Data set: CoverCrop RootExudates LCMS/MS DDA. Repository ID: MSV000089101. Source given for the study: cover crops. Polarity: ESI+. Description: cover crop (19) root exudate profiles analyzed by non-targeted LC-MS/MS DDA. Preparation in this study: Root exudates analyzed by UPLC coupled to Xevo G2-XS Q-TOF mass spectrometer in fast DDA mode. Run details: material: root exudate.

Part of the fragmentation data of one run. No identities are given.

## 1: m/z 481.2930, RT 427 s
- 105.028  39
- 114.092  35
- 127.083  79
- 153.089  47
- 182.128  51
- 188.084  48
- 211.167  37
- 215.105  43
- 251.148  35
- 252.129  63
- 254.019  37
- 255.185  35
- 256.104  48
- 263.135  35
- 265.106  83
- 275.206  39
- 308.251  47
- 308.273  37
- 318.228  48
- 351.153  39
- 381.192  47
- 383.208  79
- 407.330  78
- 419.231  37
- 422.246  69
- 435.252  55
- 464.191  72
- 481.293  100

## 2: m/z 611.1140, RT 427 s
- 159.068  26
- 207.058  15
- 207.070  39
- 221.197  15
- 265.097  17
- 265.111  42
- 277.169  22
- 305.106  19
- 363.189  24
- 369.789  21
- 384.212  16
- 387.106  43
- 390.269  17
- 422.830  26
- 435.699  18
- 452.266  21
- 453.089  16
- 453.120  100
- 454.127  40
- 466.277  32
- 498.273  56
- 510.415  17
- 512.315  17
- 514.294  20
- 527.289  22
- 551.332  33
- 560.873  25
- 594.204  20

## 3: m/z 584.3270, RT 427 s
- 134.064  25
- 167.121  25
- 213.097  31
- 231.090  47
- 247.092  27
- 261.163  24
- 265.112  48
- 273.103  32
- 283.247  36
- 285.102  24
- 347.077  46
- 395.169  30
- 396.176  70
- 396.196  66
- 421.704  42
- 422.238  50
- 437.155  29
- 437.224  31
- 438.226  45
- 485.292  61
- 524.290  31
- 524.322  29
- 524.337  42
- 543.149  100
- 544.133  31
- 544.157  33
- 567.335  25
- 576.846  27

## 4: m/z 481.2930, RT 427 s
- 89.058  64
- 149.098  52
- 163.110  51
- 166.125  38
- 217.117  46
- 236.104  36
- 243.146  47
- 257.131  39
- 265.108  69
- 268.120  38
- 316.154  38
- 321.133  38
- 335.226  63
- 336.259  96
- 337.196  38
- 354.265  37
- 367.747  44
- 384.242  48
- 385.300  63
- 407.335  62
- 408.790  49
- 422.249  58
- 423.199  100
- 438.218  48
- 441.227  59
- 458.226  41
- 463.269  48
- 463.324  49

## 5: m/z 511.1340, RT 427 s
- 149.022  7
- 149.030  2
- 150.027  2
- 207.065  21
- 208.070  5
- 229.044  4
- 229.055  12
- 247.056  3
- 247.069  3
- 265.108  100
- 266.106  4
- 266.119  4
- 287.093  3
- 305.103  6
- 305.116  3
- 363.144  5
- 453.111  5
- 490.724  4

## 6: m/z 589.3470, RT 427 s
- 97.071  7
- 118.092  6
- 132.106  8
- 207.076  7
- 309.145  10
- 324.253  9
- 338.265  12
- 352.255  18
- 352.267  6
- 366.264  9
- 370.265  19
- 384.278  15
- 437.341  30
- 437.357  11
- 438.342  17
- 441.252  8
- 447.215  5
- 465.327  14
- 465.345  10
- 466.331  12
- 483.324  9
- 483.347  100
- 484.333  12
- 484.355  13
- 511.333  9
- 512.334  8
- 530.364  6
- 555.287  7

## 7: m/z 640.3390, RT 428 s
- 166.089  4
- 189.056  3
- 252.103  4
- 265.121  3
- 269.097  7
- 275.156  7
- 331.832  3
- 362.184  5
- 369.155  5
- 379.171  5
- 386.653  3
- 417.092  4
- 419.333  6
- 430.272  5
- 435.135  4
- 476.837  5
- 501.327  4
- 537.336  5
- 553.263  4
- 558.275  6
- 583.330  4
- 603.283  3
- 611.802  3
- 622.268  5
- 623.341  5
- 631.361  7
- 635.971  9
- 640.338  100

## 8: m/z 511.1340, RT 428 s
- 149.024  8
- 189.052  2
- 207.065  26
- 229.044  6
- 229.056  5
- 265.107  100
- 266.104  5
- 266.116  10
- 305.096  2
- 305.107  3
- 363.148  2
- 453.118  5

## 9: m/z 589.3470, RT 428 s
- 101.027  7
- 171.124  7
- 176.137  6
- 265.108  9
- 266.135  7
- 324.245  9
- 324.265  17
- 325.260  7
- 334.242  6
- 338.267  11
- 366.265  6
- 367.263  11
- 370.254  8
- 370.265  20
- 371.267  20
- 413.230  6
- 437.337  46
- 445.142  6
- 446.175  7
- 465.339  14
- 483.342  100
- 484.361  6
- 498.779  8
- 511.352  8
- 529.344  10
- 529.366  7
- 561.252  7
- 561.282  8

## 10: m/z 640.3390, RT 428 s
- 138.062  47
- 161.067  29
- 232.950  32
- 283.047  27
- 287.089  36
- 302.212  39
- 348.196  28
- 352.156  61
- 388.240  30
- 403.173  30
- 406.170  31
- 422.181  28
- 427.162  31
- 442.252  28
- 475.086  100
- 491.252  31
- 493.170  78
- 510.805  37
- 552.263  33
- 560.315  51
- 563.113  37
- 605.278  37
- 614.245  30
- 622.298  28
- 622.454  38
- 631.313  41
- 631.335  34
- 632.267  30

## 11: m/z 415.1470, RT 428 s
- 97.102  76
- 105.040  53
- 110.109  76
- 135.092  37
- 146.120  53
- 154.120  31
- 163.047  37
- 170.160  38
- 200.131  36
- 201.102  42
- 205.140  36
- 223.150  31
- 232.095  31
- 234.130  34
- 263.117  32
- 272.156  42
- 274.118  38
- 285.110  42
- 292.971  100
- 313.128  58
- 313.215  53
- 331.159  42
- 333.171  34
- 334.854  56
- 357.173  46
- 374.239  40
- 375.147  45
- 383.144  33

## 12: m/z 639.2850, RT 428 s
- 212.068  44
- 225.072  42
- 265.119  53
- 299.091  50
- 310.110  41
- 330.284  49
- 338.216  42
- 339.104  54
- 397.205  44
- 405.200  45
- 406.193  41
- 433.076  44
- 437.214  93
- 437.228  100
- 451.193  55
- 452.214  46
- 496.286  49
- 549.421  42
- 558.155  49
- 578.277  47
- 578.309  46
- 581.750  50
- 586.792  44
- 620.184  91
- 622.347  58
- 630.853  60
- 631.354  96
- 631.842  92

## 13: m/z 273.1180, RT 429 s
- 84.088  11
- 93.069  11
- 106.085  20
- 110.105  11
- 111.082  9
- 115.059  9
- 115.075  10
- 127.053  11
- 129.073  9
- 130.078  11
- 133.099  9
- 138.985  15
- 143.085  9
- 145.067  100
- 146.076  34
- 157.111  10
- 169.101  14
- 170.067  16
- 171.079  40
- 171.128  10
- 172.087  9
- 172.109  9
- 185.129  10
- 215.186  9
- 237.162  9
- 246.143  10
- 256.149  10
- 256.267  16

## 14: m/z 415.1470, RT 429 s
- 97.065  56
- 97.106  55
- 114.096  41
- 132.114  62
- 147.046  52
- 161.100  65
- 184.092  41
- 203.066  100
- 205.113  60
- 222.146  59
- 228.116  68
- 229.062  63
- 230.118  89
- 234.159  63
- 243.111  97
- 286.180  49
- 290.142  52
- 290.206  52
- 295.047  43
- 304.245  57
- 306.205  63
- 311.184  51
- 315.159  66
- 374.154  59
- 374.234  75
- 375.195  43
- 388.212  52
- 397.201  67

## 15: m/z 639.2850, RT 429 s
- 127.078  36
- 133.084  30
- 162.102  47
- 211.089  38
- 225.154  37
- 228.092  67
- 241.168  28
- 265.123  33
- 323.205  32
- 340.172  27
- 371.161  30
- 434.267  34
- 435.111  70
- 437.207  98
- 437.223  67
- 451.206  100
- 452.201  67
- 472.544  34
- 549.263  35
- 549.692  42
- 597.278  53
- 605.168  43
- 617.848  37
- 619.203  39
- 622.271  40
- 622.303  31
- 630.852  47
- 632.544  29

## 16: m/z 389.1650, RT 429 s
- 109.071  9
- 135.076  12
- 149.024  11
- 162.101  11
- 163.120  11
- 166.134  12
- 187.061  8
- 193.120  22
- 193.130  17
- 203.109  14
- 213.099  20
- 221.118  16
- 231.108  12
- 235.132  27
- 237.117  12
- 253.148  100
- 277.211  11
- 281.133  17
- 281.147  25
- 284.080  14
- 299.171  11
- 308.218  9
- 313.171  9
- 325.151  13
- 349.142  12
- 353.230  9
- 371.221  23
- 372.311  9

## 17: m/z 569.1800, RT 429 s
- 149.024  24
- 150.032  11
- 203.082  5
- 207.065  28
- 207.073  13
- 265.109  100
- 266.113  15
- 305.112  13
- 308.092  5
- 319.153  6
- 319.180  8
- 319.211  6
- 323.149  16
- 334.176  6
- 345.125  5
- 384.097  6
- 450.312  5
- 455.302  4
- 456.350  7
- 480.303  6
- 483.383  8
- 512.162  7
- 517.259  5
- 529.124  29
- 529.148  17
- 533.277  5
- 534.256  6
- 550.739  6

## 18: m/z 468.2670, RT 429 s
- 97.106  4
- 165.092  2
- 205.052  3
- 229.066  11
- 263.203  3
- 264.206  3
- 307.223  5
- 309.204  21
- 309.216  8
- 323.218  6
- 362.285  2
- 369.226  57
- 370.226  5
- 383.159  2
- 386.244  2
- 408.273  100
- 409.268  9
- 409.285  9
- 425.109  3
- 437.219  2

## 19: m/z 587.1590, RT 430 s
- 89.067  13
- 101.059  20
- 129.065  18
- 133.089  14
- 149.023  17
- 170.122  100
- 207.069  64
- 213.108  13
- 213.120  17
- 219.089  15
- 227.123  19
- 247.100  18
- 349.165  21
- 355.075  22
- 355.087  31
- 383.208  32
- 397.237  14
- 400.232  38
- 401.211  30
- 409.158  13
- 414.237  27
- 414.253  36
- 429.200  13
- 454.274  16
- 536.158  16
- 552.326  25
- 557.318  15
- 578.291  18

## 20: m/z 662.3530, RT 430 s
- 89.023  36
- 95.087  31
- 117.076  27
- 117.087  45
- 137.100  29
- 188.146  27
- 207.069  100
- 218.123  38
- 234.035  31
- 265.113  74
- 299.082  52
- 395.154  63
- 395.263  29
- 421.141  41
- 439.173  34
- 443.240  28
- 475.248  32
- 510.787  39
- 537.142  44
- 539.105  44
- 550.323  29
- 556.819  49
- 568.241  38
- 579.342  35
- 613.364  37
- 645.340  39
- 646.334  55
- 653.384  58

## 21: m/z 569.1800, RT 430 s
- 99.044  6
- 149.023  15
- 170.124  7
- 176.100  6
- 189.056  9
- 207.059  26
- 207.068  12
- 216.136  7
- 256.121  7
- 265.111  100
- 266.115  7
- 291.168  7
- 295.133  6
- 304.773  6
- 305.096  6
- 323.151  10
- 345.126  7
- 393.250  8
- 394.153  9
- 395.298  7
- 414.251  13
- 453.752  7
- 475.665  6
- 509.167  6
- 529.128  25
- 529.171  7
- 529.266  8
- 552.306  6

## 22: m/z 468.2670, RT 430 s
- 98.038  2
- 205.083  2
- 229.062  5
- 229.072  7
- 305.148  2
- 307.230  2
- 309.206  44
- 310.211  3
- 323.221  8
- 363.277  2
- 369.226  72
- 370.235  5
- 395.233  2
- 408.274  100
- 409.277  15
- 409.292  9

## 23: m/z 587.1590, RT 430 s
- 87.048  23
- 89.059  37
- 129.060  23
- 149.024  56
- 170.118  57
- 170.128  79
- 177.113  27
- 181.097  25
- 189.054  33
- 207.065  100
- 207.076  72
- 275.177  30
- 310.138  41
- 320.310  27
- 355.081  51
- 377.198  39
- 383.206  34
- 397.722  32
- 400.219  24
- 400.232  53
- 400.250  35
- 401.234  37
- 414.156  31
- 414.239  33
- 467.728  24
- 524.250  27
- 552.323  28
- 570.295  27

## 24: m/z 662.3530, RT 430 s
- 99.081  3
- 133.097  4
- 149.024  5
- 171.071  3
- 223.133  3
- 233.187  5
- 265.118  3
- 265.170  3
- 291.224  3
- 320.669  3
- 324.162  5
- 347.964  3
- 382.765  3
- 399.248  3
- 437.249  3
- 442.150  4
- 443.152  2
- 484.248  3
- 539.090  3
- 553.770  4
- 616.301  5
- 633.355  3
- 636.387  5
- 645.225  3
- 652.993  3
- 653.353  3
- 654.737  4
- 662.363  100

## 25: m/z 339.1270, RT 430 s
- 93.081  27
- 98.985  19
- 115.058  19
- 123.016  43
- 139.004  21
- 151.112  19
- 159.119  28
- 161.097  24
- 164.034  19
- 167.046  22
- 173.125  20
- 175.128  100
- 176.108  24
- 191.147  20
- 195.076  30
- 205.116  19
- 215.044  35
- 227.087  24
- 229.177  20
- 258.142  24
- 280.274  27
- 281.204  19
- 281.986  25
- 294.235  23
- 298.113  23
- 303.159  27
- 311.104  20
- 339.124  31

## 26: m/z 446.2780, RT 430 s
- 102.090  21
- 118.084  31
- 118.092  40
- 189.061  30
- 193.131  23
- 207.051  21
- 207.067  27
- 223.061  49
- 233.107  31
- 240.239  25
- 248.133  23
- 251.084  24
- 279.125  23
- 290.180  24
- 303.127  21
- 322.278  24
- 323.245  32
- 326.279  25
- 333.223  30
- 337.175  27
- 340.284  100
- 340.304  28
- 387.216  20
- 401.116  21
- 401.219  23
- 405.145  27
- 428.348  21
- 440.390  30

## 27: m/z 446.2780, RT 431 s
- 99.051  41
- 112.116  40
- 118.087  60
- 135.120  41
- 181.088  59
- 182.122  43
- 207.070  47
- 209.085  47
- 221.150  51
- 235.100  45
- 241.231  51
- 246.120  46
- 264.235  45
- 267.153  41
- 269.150  81
- 278.225  52
- 284.177  49
- 301.173  42
- 301.210  41
- 322.273  100
- 322.287  78
- 331.154  42
- 340.284  80
- 340.296  68
- 345.244  67
- 383.199  54
- 428.210  62
- 435.342  49

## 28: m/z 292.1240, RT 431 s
- 95.088  4
- 105.039  4
- 131.088  4
- 137.024  5
- 148.077  5
- 149.099  5
- 150.093  15
- 150.099  7
- 151.121  4
- 152.086  3
- 175.046  6
- 176.064  20
- 176.073  62
- 176.181  5
- 177.073  7
- 190.095  6
- 192.102  66
- 193.071  4
- 193.112  5
- 194.085  9
- 218.082  100
- 219.086  10
- 231.134  5
- 236.091  71
- 236.101  18
- 237.081  5
- 237.101  4
- 277.192  5

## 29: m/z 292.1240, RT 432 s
- 56.083  3
- 91.052  3
- 110.070  4
- 111.049  3
- 121.065  3
- 150.093  8
- 150.100  6
- 161.098  3
- 161.121  5
- 163.116  5
- 176.070  27
- 177.073  5
- 178.046  4
- 190.085  8
- 192.103  46
- 194.079  5
- 203.187  3
- 218.082  100
- 218.095  16
- 219.084  17
- 219.099  3
- 222.201  3
- 229.164  3
- 236.093  93
- 237.095  6
- 237.104  6
- 279.072  3
- 283.158  4

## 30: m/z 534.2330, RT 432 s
- 112.119  9
- 131.089  9
- 151.113  13
- 175.080  10
- 193.063  24
- 207.082  19
- 221.091  14
- 235.157  16
- 237.095  11
- 245.123  13
- 247.103  19
- 279.130  56
- 279.145  59
- 293.152  100
- 293.901  8
- 294.152  37
- 312.761  9
- 313.691  10
- 335.185  13
- 335.742  10
- 435.223  12
- 491.288  11
- 493.125  11
- 497.265  10
- 505.291  16
- 506.265  20
- 526.281  13
- 526.776  11

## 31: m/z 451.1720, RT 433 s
- 101.064  31
- 105.038  31
- 111.050  42
- 149.023  41
- 207.059  60
- 220.142  42
- 249.107  54
- 253.191  36
- 281.096  70
- 292.089  31
- 296.154  36
- 301.292  89
- 306.166  49
- 309.181  43
- 318.153  56
- 330.159  45
- 342.152  37
- 352.219  31
- 364.087  39
- 373.235  40
- 378.209  42
- 387.153  82
- 389.357  100
- 390.235  52
- 391.208  70
- 407.283  31
- 411.228  40
- 433.223  48

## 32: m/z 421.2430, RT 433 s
- 72.080  2
- 93.069  4
- 95.089  2
- 137.097  3
- 159.082  2
- 178.135  3
- 183.113  2
- 186.118  4
- 195.141  3
- 207.067  9
- 213.183  5
- 226.101  2
- 230.179  3
- 233.089  4
- 238.150  2
- 239.140  2
- 240.232  100
- 241.234  5
- 241.246  3
- 242.222  3
- 246.128  4
- 322.231  5
- 324.319  3
- 328.062  4
- 347.152  2
- 377.202  3
- 404.161  2
- 404.226  4

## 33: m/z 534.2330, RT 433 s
- 83.054  12
- 129.079  15
- 193.072  12
- 231.156  12
- 233.118  10
- 239.100  16
- 279.116  12
- 279.139  100
- 280.143  18
- 293.147  41
- 293.157  36
- 294.157  30
- 307.159  12
- 307.169  10
- 336.052  11
- 361.042  10
- 364.204  13
- 448.265  10
- 461.207  15
- 481.252  9
- 489.764  11
- 506.259  12
- 507.138  11
- 508.287  12
- 517.301  29
- 517.339  17
- 526.281  11
- 534.239  47

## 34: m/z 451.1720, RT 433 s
- 128.111  29
- 136.071  29
- 139.043  32
- 153.059  29
- 158.109  26
- 181.076  29
- 183.066  51
- 192.156  39
- 192.779  33
- 207.065  26
- 211.095  29
- 237.099  29
- 241.069  29
- 242.112  38
- 256.261  33
- 259.055  45
- 280.118  52
- 300.235  49
- 301.302  100
- 320.201  34
- 335.150  35
- 361.169  28
- 363.232  29
- 393.248  36
- 404.284  27
- 411.217  48
- 415.178  28
- 423.177  35

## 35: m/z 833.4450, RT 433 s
- 149.022  2
- 177.123  4
- 237.074  2
- 237.084  2
- 239.079  2
- 296.339  2
- 313.359  3
- 335.119  2
- 362.164  2
- 416.237  2
- 461.217  2
- 493.181  2
- 526.301  4
- 556.222  2
- 598.598  2
- 628.219  3
- 646.396  2
- 652.735  2
- 667.358  2
- 668.642  2
- 710.240  3
- 717.013  3
- 794.171  2
- 800.932  2
- 815.463  3
- 817.484  2
- 818.710  3
- 833.454  100

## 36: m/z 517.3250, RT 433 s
- 72.082  4
- 118.086  5
- 237.182  3
- 254.205  2
- 295.129  3
- 308.263  8
- 326.269  100
- 327.271  13
- 327.290  3
- 336.258  4
- 354.265  28
- 355.267  2
- 372.271  8
- 372.285  6
- 373.272  3
- 425.338  35
- 426.337  5
- 471.342  14
- 472.360  4

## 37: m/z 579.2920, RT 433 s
- 70.069  36
- 139.076  45
- 163.118  37
- 179.054  34
- 253.176  28
- 265.114  100
- 271.161  28
- 278.140  49
- 294.134  50
- 296.054  37
- 305.142  26
- 332.253  44
- 366.238  27
- 378.320  28
- 384.277  30
- 387.235  25
- 399.335  27
- 407.270  25
- 413.182  28
- 469.870  27
- 497.129  28
- 499.959  86
- 519.207  26
- 526.341  36
- 535.109  36
- 551.305  67
- 561.240  36
- 561.274  41

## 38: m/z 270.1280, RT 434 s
- 79.054  47
- 91.060  39
- 101.060  37
- 119.096  37
- 125.101  60
- 145.102  32
- 145.112  47
- 154.086  70
- 159.931  48
- 165.094  66
- 170.113  32
- 173.095  79
- 173.133  54
- 186.135  42
- 189.119  58
- 211.170  33
- 223.113  44
- 225.093  44
- 226.165  85
- 227.108  55
- 227.139  44
- 228.154  79
- 241.096  41
- 247.089  50
- 252.169  100
- 252.180  47
- 252.225  38
- 255.087  36

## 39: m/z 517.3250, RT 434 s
- 72.081  4
- 118.085  4
- 308.258  3
- 323.147  3
- 326.269  100
- 327.271  16
- 354.262  19
- 354.282  7
- 355.263  3
- 372.262  4
- 372.280  14
- 418.279  2
- 425.337  26
- 426.341  6
- 426.355  3
- 453.327  3
- 453.355  2
- 471.342  14
- 472.349  6
- 517.322  6

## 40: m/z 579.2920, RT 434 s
- 128.073  44
- 140.072  73
- 149.030  100
- 156.144  47
- 195.067  40
- 196.101  40
- 200.204  62
- 222.185  52
- 241.073  45
- 289.152  63
- 295.196  51
- 310.138  41
- 329.115  70
- 329.180  45
- 345.661  41
- 353.134  90
- 358.750  51
- 383.165  55
- 417.254  48
- 438.215  48
- 443.257  47
- 447.223  45
- 460.999  41
- 530.309  51
- 549.315  71
- 561.764  73
- 563.233  52
- 570.299  40

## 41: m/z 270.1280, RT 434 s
- 69.072  16
- 83.095  24
- 93.067  13
- 105.071  20
- 107.093  33
- 115.094  14
- 121.103  36
- 125.096  16
- 131.089  14
- 145.093  32
- 159.006  14
- 159.119  23
- 170.097  13
- 173.099  24
- 173.141  16
- 182.112  16
- 183.122  18
- 187.883  28
- 195.107  14
- 196.092  17
- 222.131  22
- 236.140  16
- 236.225  15
- 239.164  15
- 240.159  15
- 241.091  15
- 252.169  20
- 252.183  100

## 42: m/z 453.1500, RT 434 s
- 147.119  2
- 195.060  24
- 195.073  9
- 196.069  5
- 197.105  3
- 208.144  2
- 267.025  2
- 270.113  2
- 271.090  2
- 273.179  2
- 281.100  100
- 282.101  6
- 283.247  3
- 315.176  2
- 367.138  35
- 368.136  5
- 368.147  5
- 372.217  2
- 375.686  2
- 406.219  3
- 412.146  2
- 425.201  2
- 435.298  2

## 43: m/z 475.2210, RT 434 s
- 108.049  87
- 131.017  64
- 143.111  66
- 153.064  58
- 185.132  51
- 204.079  49
- 223.103  63
- 225.126  55
- 232.138  100
- 250.105  84
- 265.133  66
- 267.103  73
- 275.171  52
- 283.107  49
- 284.175  57
- 324.137  67
- 335.146  85
- 346.139  83
- 359.188  72
- 377.190  63
- 389.185  60
- 393.247  48
- 401.178  54
- 413.288  78
- 435.132  67
- 453.236  49
- 457.189  58
- 467.258  54

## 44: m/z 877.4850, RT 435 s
- 219.144  2
- 231.126  2
- 265.125  2
- 307.181  2
- 314.360  2
- 323.183  3
- 371.191  2
- 447.256  4
- 465.212  3
- 532.274  4
- 580.684  2
- 611.365  3
- 620.986  2
- 624.767  2
- 668.389  2
- 714.258  2
- 716.819  2
- 752.825  6
- 779.395  2
- 780.456  3
- 799.964  2
- 824.921  2
- 831.390  3
- 837.286  4
- 860.312  2
- 861.516  3
- 868.362  2
- 877.481  100

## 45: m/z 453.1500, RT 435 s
- 195.059  12
- 195.068  18
- 196.074  3
- 219.027  4
- 265.204  3
- 270.176  2
- 281.102  100
- 282.096  4
- 282.116  4
- 312.944  2
- 367.137  38
- 371.266  2
- 393.235  3
- 406.273  2

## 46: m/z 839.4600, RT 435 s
- 112.069  2
- 222.187  2
- 230.102  2
- 234.185  2
- 286.186  1
- 302.039  1
- 409.268  1
- 412.236  1
- 422.233  2
- 427.160  1
- 428.221  1
- 459.142  2
- 484.257  1
- 505.249  2
- 542.110  2
- 598.875  2
- 622.792  1
- 623.823  2
- 663.207  1
- 666.369  2
- 675.710  1
- 692.761  1
- 738.967  2
- 758.500  1
- 797.453  1
- 799.321  2
- 818.450  2
- 839.460  100

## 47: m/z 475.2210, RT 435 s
- 114.117  77
- 123.081  46
- 131.013  52
- 184.135  75
- 193.126  66
- 213.131  46
- 247.063  54
- 263.135  66
- 265.173  48
- 265.202  63
- 270.191  100
- 285.126  89
- 303.075  78
- 319.155  74
- 323.152  46
- 333.163  62
- 357.125  58
- 373.197  48
- 374.200  51
- 394.232  48
- 396.820  46
- 401.680  57
- 425.316  49
- 429.822  62
- 435.220  46
- 440.335  62
- 457.225  77
- 458.222  63

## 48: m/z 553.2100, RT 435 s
- 110.019  13
- 114.096  13
- 138.099  15
- 140.070  11
- 163.122  14
- 197.178  11
- 207.073  16
- 217.090  13
- 241.152  14
- 247.103  12
- 254.162  19
- 261.085  98
- 280.071  16
- 283.242  14
- 292.161  12
- 312.246  11
- 315.121  22
- 315.135  100
- 319.121  12
- 329.174  13
- 347.308  13
- 437.249  11
- 453.235  16
- 454.268  17
- 465.255  11
- 475.251  14
- 507.295  12
- 535.269  15

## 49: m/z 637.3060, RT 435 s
- 131.051  99
- 151.101  29
- 152.112  22
- 153.096  23
- 207.069  40
- 216.141  100
- 220.138  28
- 238.118  56
- 244.128  53
- 244.143  35
- 248.131  23
- 265.152  33
- 304.116  24
- 310.241  33
- 315.164  22
- 339.109  22
- 349.187  23
- 350.196  35
- 394.198  90
- 395.206  47
- 396.218  23
- 500.763  34
- 537.124  23
- 563.319  29
- 586.909  25
- 597.589  48
- 598.127  23
- 619.425  26

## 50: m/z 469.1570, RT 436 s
- 116.106  11
- 119.080  9
- 125.097  10
- 137.098  11
- 138.046  10
- 143.108  13
- 160.075  10
- 167.105  12
- 168.143  10
- 186.123  12
- 187.099  9
- 217.106  10
- 229.070  100
- 229.085  33
- 254.124  10
- 268.184  14
- 271.132  12
- 387.221  10
- 388.117  21
- 411.300  24
- 412.227  9
- 413.265  15
- 424.210  9
- 429.125  10
- 434.225  10
- 434.252  11
- 448.711  12
- 452.217  29

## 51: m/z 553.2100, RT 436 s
- 97.072  18
- 100.049  13
- 130.068  13
- 153.055  11
- 213.201  10
- 239.137  10
- 249.059  13
- 255.216  10
- 258.152  15
- 261.088  89
- 264.145  16
- 283.238  12
- 296.267  23
- 300.096  10
- 315.129  44
- 315.142  100
- 356.687  10
- 361.124  14
- 367.138  10
- 403.102  14
- 403.208  10
- 425.325  12
- 437.250  12
- 476.144  10
- 512.162  17
- 535.313  12
- 536.299  35
- 544.928  12
